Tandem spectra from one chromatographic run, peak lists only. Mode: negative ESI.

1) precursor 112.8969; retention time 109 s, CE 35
68.995	100
92.642	64
66.407	54
54.524	50
97.674	49
70.911	49
67.378	49
69.182	49
65.259	48
63.318	48
59.463	46

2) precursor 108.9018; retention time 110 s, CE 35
108.901	100
61.680	27
68.144	27
52.649	26
50.767	25
57.470	24
90.495	24
53.275	23

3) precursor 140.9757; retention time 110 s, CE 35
59.013	100
70.945	7
128.905	4
69.972	4
101.108	4

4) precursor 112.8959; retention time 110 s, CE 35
68.995	100
101.155	32
59.082	30
64.305	28
73.212	27
55.468	27

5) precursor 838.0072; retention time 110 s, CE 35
140.976	100
142.972	68
87.972	57
70.946	54
72.943	48
89.969	48
355.984	33
123.949	30
195.976	29
144.969	29
437.484	28
462.986	28
408.986	28
410.984	25
464.319	25
409.985	25
428.320	24
411.982	22
602.896	22
426.778	22
356.981	22
410.064	22
672.092	22
522.132	21
463.656	20
57.049	18

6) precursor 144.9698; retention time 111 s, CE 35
119.721	100
86.822	83
53.240	83
85.451	82
124.282	82
74.315	77
98.251	76
132.616	76

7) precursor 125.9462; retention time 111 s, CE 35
68.995	100
76.425	49
109.488	47
51.147	40
51.895	40
80.778	40
53.504	39

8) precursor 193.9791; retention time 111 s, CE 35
70.946	100
87.972	23
142.678	15
86.461	13
53.379	13
129.431	12
100.485	12
59.447	11
98.674	11
114.305	10

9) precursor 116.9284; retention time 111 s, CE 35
99.925	100
116.928	78
59.013	51
73.029	23
70.913	23

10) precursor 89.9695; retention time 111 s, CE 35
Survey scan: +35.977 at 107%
85.946	100
74.591	89
61.024	88
85.387	87
64.721	84
80.365	81
78.415	80
79.408	75

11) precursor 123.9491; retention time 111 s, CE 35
119.671	100
54.490	87
111.980	86
92.159	85
111.251	84
58.784	83
54.259	81
77.072	78

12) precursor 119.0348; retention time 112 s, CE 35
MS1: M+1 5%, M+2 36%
59.014	100

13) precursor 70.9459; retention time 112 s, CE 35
70.946	100
52.705	98
60.499	93
53.366	93
53.953	87

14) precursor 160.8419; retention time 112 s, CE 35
99.008	100
71.014	82
160.842	79
84.936	13
75.889	12

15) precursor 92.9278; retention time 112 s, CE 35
92.927	100
65.014	93
89.087	62
76.107	62
50.926	53

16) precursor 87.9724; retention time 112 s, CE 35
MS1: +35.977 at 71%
71.351	100
58.150	95
51.389	85
71.525	78
50.619	78
76.410	77
66.344	72
55.603	68

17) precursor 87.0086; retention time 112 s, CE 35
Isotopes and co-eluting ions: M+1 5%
87.008	100
70.966	55
82.013	50
52.969	48

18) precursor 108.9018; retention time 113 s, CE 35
108.902	100
52.037	17
64.053	16
58.896	15
76.034	14

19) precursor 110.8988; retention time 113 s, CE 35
110.898	100
52.984	27
84.888	26

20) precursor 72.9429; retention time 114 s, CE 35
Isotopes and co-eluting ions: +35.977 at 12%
60.518	100
67.576	95
56.972	85
56.020	85
57.858	83

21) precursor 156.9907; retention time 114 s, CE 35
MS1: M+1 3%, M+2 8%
59.014	100
69.034	6
79.895	2
139.882	2

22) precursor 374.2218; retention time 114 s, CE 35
59.013	100
122.037	70
160.897	59
326.945	59
368.382	57
91.109	56
214.780	55
133.132	52

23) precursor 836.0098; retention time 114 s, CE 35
87.972	100
140.975	98
142.972	96
70.946	92
123.949	86
72.943	68
89.969	57
193.979	56
409.986	52
195.976	48
461.656	44
462.321	42
144.969	41
125.946	37
246.983	35
643.037	32
399.819	29
500.825	29
189.191	27
462.992	26
124.137	26

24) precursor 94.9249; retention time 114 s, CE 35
79.957	100
94.925	71
59.013	67
86.050	32

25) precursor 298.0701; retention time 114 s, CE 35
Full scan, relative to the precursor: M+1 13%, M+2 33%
94.018	100
218.130	92
113.081	91

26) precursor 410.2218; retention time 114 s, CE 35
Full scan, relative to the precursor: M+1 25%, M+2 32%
142.972	100
87.972	84
140.975	78
70.946	61
89.969	54
72.943	49
125.946	40
144.969	29
123.948	24
195.976	24
366.740	19
110.898	18
209.879	18
121.928	16
172.022	15
116.982	15

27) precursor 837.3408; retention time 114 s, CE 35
70.946	100
87.972	79
140.975	70
142.972	64
72.943	50
123.949	46
409.986	46
195.975	40
89.969	32
301.981	31
303.979	30
125.946	28
480.657	28
444.656	26
462.988	23
250.976	21
193.979	20
197.973	19
445.985	19
407.988	17
438.486	17
408.989	17
765.272	17
479.990	16
410.986	16
347.408	16
463.655	15
183.967	15

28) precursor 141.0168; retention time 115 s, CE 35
59.014	100
70.946	21
67.672	7
50.394	7
124.241	7
100.846	7
95.612	6
70.436	6
53.525	6
98.333	6
73.912	6
60.698	6
109.368	6
90.726	6

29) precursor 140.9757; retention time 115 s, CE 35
59.014	100
70.946	27
119.772	7
105.048	7
67.759	7
65.406	7
57.383	7
55.354	7
110.410	6
73.785	6
87.571	6
96.685	6

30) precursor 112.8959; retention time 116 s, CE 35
68.995	100
105.142	29
55.053	22
68.929	21

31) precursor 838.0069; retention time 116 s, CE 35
70.946	100
140.975	93
142.972	85
87.972	74
462.990	55
123.949	52
72.943	52
195.975	39
409.986	37
125.946	35
193.978	33
464.985	31
89.969	31
144.969	30
356.983	28
407.992	24
301.982	24
354.986	23
197.973	23
445.986	22
463.987	22
481.987	22
814.579	21
427.652	20
410.984	20
464.320	20
437.485	19
302.980	19

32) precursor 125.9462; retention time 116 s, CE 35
68.995	100
117.995	61
56.410	50
101.925	50
84.475	49
106.158	45
103.573	45
65.845	45
61.262	44
71.645	42
66.418	41
58.144	39
93.760	39
80.494	39
89.654	39
75.192	39

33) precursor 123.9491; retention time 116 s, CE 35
100.243	100
60.716	95
57.391	85
52.021	85
50.782	84
51.606	82
59.006	81
115.879	77
51.417	76

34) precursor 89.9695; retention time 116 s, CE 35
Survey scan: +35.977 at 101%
84.311	100
78.799	89
60.483	85
68.086	80
76.585	78
74.467	73

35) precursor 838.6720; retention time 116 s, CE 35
142.972	100
72.943	84
140.975	76
70.946	75
464.985	66
125.946	62
195.976	52
87.972	52
123.949	46
89.969	41
427.654	40
144.969	39
409.986	38
356.983	38
462.989	37
197.973	35
445.987	35
464.320	34
407.990	32
248.978	31
463.985	30
445.322	27
193.979	26
480.655	25
544.495	23
305.977	23
437.484	21
127.943	21

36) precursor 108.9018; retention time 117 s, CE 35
108.902	100
59.779	20
81.007	18
62.986	18
84.576	17
56.517	16
69.250	16
60.346	16
55.089	16
54.227	16
56.505	15
52.687	15

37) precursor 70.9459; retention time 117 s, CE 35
54.978	100

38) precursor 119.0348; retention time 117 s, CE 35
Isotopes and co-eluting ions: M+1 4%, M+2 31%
59.014	100

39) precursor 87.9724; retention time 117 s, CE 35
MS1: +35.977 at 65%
69.507	100
67.528	95
77.707	94
82.219	94
73.884	84

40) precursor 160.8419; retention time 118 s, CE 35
99.008	100
71.013	71
160.842	67
101.025	11
83.903	11

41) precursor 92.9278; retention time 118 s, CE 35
92.928	100
58.174	45
53.176	39
66.424	38
72.469	36
52.286	35

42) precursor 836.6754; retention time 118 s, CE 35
140.975	100
70.946	99
142.972	82
87.972	75
462.989	55
123.949	54
195.976	53
193.978	49
89.969	47
72.943	45
354.985	42
125.946	40
444.657	39
248.979	32
498.323	31
356.983	25
353.986	24
407.988	22
408.987	22
461.992	21
149.988	21
409.986	20
480.657	20
461.659	18
460.991	18
445.986	17
734.103	16
437.483	16

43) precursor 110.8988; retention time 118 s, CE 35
110.898	100
89.843	24
84.685	23
87.347	22
75.349	21

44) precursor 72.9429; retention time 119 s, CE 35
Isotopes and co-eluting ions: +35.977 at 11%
58.851	100
61.652	87
67.610	85

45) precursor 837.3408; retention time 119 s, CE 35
70.946	100
140.975	89
142.973	80
87.972	76
72.943	62
123.949	44
89.969	43
462.990	43
125.946	40
193.979	40
195.976	36
355.984	36
445.322	35
480.656	31
144.969	30
436.488	30
356.984	29
408.988	29
409.987	28
435.488	28
444.653	25
428.319	24
517.988	22
479.992	22
301.982	20
407.987	20
464.986	20
498.991	20

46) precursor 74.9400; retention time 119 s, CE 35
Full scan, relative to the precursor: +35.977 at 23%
50.921	100
69.189	96
68.231	87
71.153	81
69.476	75

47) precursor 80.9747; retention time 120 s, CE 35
55.210	100
73.751	91
52.183	89
57.990	85
64.247	85
66.053	83
71.541	82
55.507	77

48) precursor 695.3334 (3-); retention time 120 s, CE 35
142.972	100
140.975	83
87.972	79
409.985	79
70.946	67
195.976	61
193.979	50
355.983	49
72.943	45
123.949	43
125.946	43
329.482	39
89.969	38
462.990	38
427.653	34
382.486	33
330.481	33
490.490	33
250.976	32
301.983	32
303.979	32
356.984	29
408.988	28
144.969	28
331.479	28
357.981	27
488.494	27
248.979	27

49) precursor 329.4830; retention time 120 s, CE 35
70.946	100
72.943	90
87.972	75
142.973	46
140.975	42
123.949	41
221.154	39
236.105	39
89.969	39
125.946	32
293.176	20
108.920	18
123.166	18
322.264	16
61.920	15
179.066	14

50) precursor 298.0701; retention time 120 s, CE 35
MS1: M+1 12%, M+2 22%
149.999	100
218.822	81
214.210	77
155.000	72
56.016	70
176.156	66
54.899	65
58.087	55

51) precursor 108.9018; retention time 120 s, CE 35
108.902	100
50.608	24
103.576	23
60.035	21
67.867	21
88.984	21
68.732	19

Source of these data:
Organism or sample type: Vibrio cholerae
Instrument: Thermo Fusion Orbitrap
Material: bacterial cells
Method: hilic neg
Strain: N16961 background
Sample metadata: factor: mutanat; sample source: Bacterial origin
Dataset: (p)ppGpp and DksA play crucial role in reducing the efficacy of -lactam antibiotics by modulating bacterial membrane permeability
